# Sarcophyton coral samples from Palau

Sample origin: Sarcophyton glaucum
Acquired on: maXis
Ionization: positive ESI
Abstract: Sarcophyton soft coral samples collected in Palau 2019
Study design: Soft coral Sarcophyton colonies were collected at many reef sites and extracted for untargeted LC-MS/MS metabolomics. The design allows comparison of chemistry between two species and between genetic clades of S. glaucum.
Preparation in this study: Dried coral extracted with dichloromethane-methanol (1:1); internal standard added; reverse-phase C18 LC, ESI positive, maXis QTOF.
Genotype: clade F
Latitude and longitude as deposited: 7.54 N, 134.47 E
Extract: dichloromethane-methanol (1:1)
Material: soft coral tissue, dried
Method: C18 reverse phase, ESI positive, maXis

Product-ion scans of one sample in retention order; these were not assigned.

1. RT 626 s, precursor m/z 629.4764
84.994 98
223.045 106
287.219 85
297.188 74
311.219 46
355.063 94
371.212 648
372.214 151
375.280 59
474.310 125
475.318 69
530.372 154
531.385 88
567.467 65
572.504 102
573.496 54
586.442 187
626.535 564
627.464 602
627.529 333
627.966 113
629.475 999

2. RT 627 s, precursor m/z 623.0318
125.964 58
331.944 114
353.946 49
363.278 99
367.254 51
369.225 45
373.956 43
393.962 162
413.968 96
415.967 108
455.983 171
457.980 48
475.989 201
477.986 265
540.004 802
541.007 93
558.015 290
558.486 75
619.525 106
620.530 96
621.445 69
623.032 999

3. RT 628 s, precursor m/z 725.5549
107.053 25
121.070 25
135.091 36
153.030 36
178.007 26
184.053 33
337.264 35
452.258 82
469.308 382
470.314 112
551.329 29
552.327 35
572.490 26
593.504 29
607.387 32
654.542 30
665.515 48
666.510 48
685.433 34
722.562 65
723.533 42
725.556 999

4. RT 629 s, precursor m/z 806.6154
496.321 6
803.615 6
804.605 5
806.616 999

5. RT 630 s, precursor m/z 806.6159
803.621 7
806.615 999

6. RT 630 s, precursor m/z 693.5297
369.217 5
411.266 35
412.269 7
436.286 5
438.292 6
630.546 7
651.482 6
693.529 999

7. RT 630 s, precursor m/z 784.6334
133.074 33
247.228 32
259.227 173
260.230 44
276.255 999
277.258 227
294.267 98
310.298 30
328.310 184
329.312 34
366.328 30
394.363 55
424.372 105
425.374 57
586.556 314
587.559 131
588.566 109
604.567 161
605.571 98
606.573 29
766.625 105
767.630 57

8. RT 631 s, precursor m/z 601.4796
147.091 6
285.205 22
343.215 24
345.229 112
346.235 30
539.438 6
540.441 5
541.457 152
542.461 53
543.465 13
598.460 9
598.564 5
599.465 45
601.479 999

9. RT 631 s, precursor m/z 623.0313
289.929 46
291.926 40
331.946 76
351.951 80
363.276 99
393.966 163
413.970 87
415.966 80
455.981 106
475.988 186
477.984 304
540.004 828
541.003 98
558.016 239
619.526 81
620.523 106
621.522 41
623.032 999

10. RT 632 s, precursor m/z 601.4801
255.194 5
285.207 19
343.213 9
345.230 117
346.232 23
541.457 157
542.462 64
543.464 9
599.463 22
601.479 999

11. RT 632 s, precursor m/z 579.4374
121.073 10
323.187 999
324.191 234
325.199 54
326.204 10
341.199 22
577.423 12
579.437 432

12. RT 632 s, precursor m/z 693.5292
152.040 9
317.236 11
374.291 48
375.296 11
376.313 10
411.268 48
412.269 15
433.274 8
434.266 17
435.277 9
436.278 9
438.294 57
439.296 17
630.543 98
631.551 26
632.549 13
633.551 11
651.484 14
690.540 14
691.464 11
691.559 8
693.529 999

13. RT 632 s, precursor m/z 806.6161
97.068 9
158.939 15
196.053 9
210.165 12
226.934 12
323.191 6
496.322 9
601.485 18
717.548 6
802.589 8
803.595 22
804.589 8
804.662 6
806.615 999

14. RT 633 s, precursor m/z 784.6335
133.073 93
184.052 86
259.225 201
276.255 999
277.255 168
294.270 131
328.307 276
375.235 104
424.371 133
425.368 70
561.432 69
574.559 66
586.554 261
587.561 87
588.569 88
604.561 190
605.572 110
766.619 107
767.643 86
782.560 97
782.618 85
784.630 196

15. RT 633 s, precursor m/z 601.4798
147.092 6
159.092 6
255.196 9
285.206 23
301.202 5
343.216 13
345.231 133
346.233 24
347.235 6
541.457 182
542.458 60
543.464 10
598.485 8
599.463 42
601.479 999

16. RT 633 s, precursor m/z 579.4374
323.187 999
324.191 222
325.202 80
341.199 20
579.437 425

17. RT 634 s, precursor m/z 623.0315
289.931 66
291.927 54
309.941 53
331.944 68
337.168 122
363.278 66
393.963 197
413.971 120
415.965 140
455.981 147
457.979 51
475.988 156
477.986 312
478.979 45
540.003 883
541.006 55
558.014 295
559.018 48
619.525 108
620.527 113
621.449 83
623.031 999

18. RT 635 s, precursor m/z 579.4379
121.072 26
131.058 25
133.072 28
135.090 21
147.091 37
151.051 29
159.095 22
161.107 22
175.089 23
175.125 37
185.110 23
321.174 22
323.187 747
324.192 142
325.203 999
326.207 178
327.219 55
341.200 24
576.432 29
576.464 27
577.413 24
579.438 992

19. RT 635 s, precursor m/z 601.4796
109.070 20
175.087 22
179.119 25
285.207 26
301.197 61
341.201 19
341.241 18
343.216 99
345.232 178
346.232 22
347.187 59
349.263 32
377.291 23
537.427 27
539.440 21
541.461 115
542.459 93
598.454 117
598.562 18
599.466 303
599.546 28
601.480 999

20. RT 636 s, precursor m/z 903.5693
503.242 93
521.250 84
522.258 37
537.248 214
538.255 353
539.260 143
565.244 322
566.247 163
581.274 125
582.282 48
606.252 64
607.255 196
608.257 90
624.257 94
625.266 999
626.269 403
627.274 102
799.559 36
885.558 293
886.560 200
887.566 56
903.568 997

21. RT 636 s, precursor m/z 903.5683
503.241 125
504.243 50
521.254 90
522.255 32
537.248 189
538.254 408
539.257 129
565.242 360
566.252 126
581.276 114
582.278 37
606.252 62
607.258 198
608.257 67
624.259 77
625.265 999
626.269 400
627.271 78
885.556 248
886.560 130
887.563 54
903.568 834

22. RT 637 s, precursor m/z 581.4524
93.037 12
105.038 12
119.055 14
147.091 10
159.092 19
175.128 19
227.161 10
295.181 11
301.202 13
303.220 20
323.186 100
324.193 13
325.203 999
326.209 210
327.211 35
343.216 10
579.440 245
581.450 498

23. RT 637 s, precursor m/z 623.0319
289.931 45
291.923 63
331.941 98
333.937 47
351.949 47
363.276 60
393.964 129
413.968 68
415.966 116
455.981 162
457.977 56
475.989 156
477.986 298
540.003 812
541.006 82
558.016 333
565.455 80
566.464 45
619.526 63
620.535 105
621.443 45
623.032 999

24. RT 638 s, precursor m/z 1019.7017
353.199 10
431.247 15
485.299 15
649.196 11
650.186 14
690.188 29
691.195 38
692.193 30
693.202 19
703.489 120
704.496 70
705.492 42
706.488 12
761.475 44
762.487 44
763.482 14
764.464 17
765.466 22
766.469 13
1017.714 23
1019.701 999

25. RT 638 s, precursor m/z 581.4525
105.040 19
131.057 19
159.092 12
161.110 42
169.078 23
175.125 28
211.129 13
227.162 18
267.194 20
280.250 16
295.177 16
296.315 20
301.197 12
323.186 353
324.188 56
325.203 999
326.205 212
327.212 48
558.007 13
578.427 12
579.440 243
581.451 510

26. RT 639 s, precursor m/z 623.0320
125.963 35
287.933 37
289.929 47
331.943 78
351.951 34
353.952 37
393.961 142
413.971 95
415.965 78
455.986 112
457.979 67
475.990 146
477.985 247
540.002 656
541.003 81
558.015 217
565.455 41
619.530 34
620.449 38
620.529 48
621.527 34
623.031 999

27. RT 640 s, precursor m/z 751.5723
121.072 6
184.053 5
203.164 7
323.187 12
347.209 10
361.264 22
362.268 5
392.285 6
469.307 19
470.313 9
616.523 8
748.575 7
749.588 5
751.572 999

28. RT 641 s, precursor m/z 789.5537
207.083 32
217.067 16
233.067 14
235.082 27
261.061 24
279.073 113
280.078 14
297.085 80
298.087 16
305.161 20
323.191 17
617.402 48
618.408 24
677.424 50
678.431 26
729.532 96
730.536 43
731.538 15
786.045 24
786.583 142
787.595 98
789.552 999

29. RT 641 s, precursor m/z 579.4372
323.187 999
324.190 292
325.200 76
327.214 14
341.197 25
579.439 88

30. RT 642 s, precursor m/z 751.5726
323.191 8
324.191 6
361.263 20
362.268 7
438.293 6
469.310 28
470.312 8
694.545 36
695.544 13
749.570 7
751.572 999
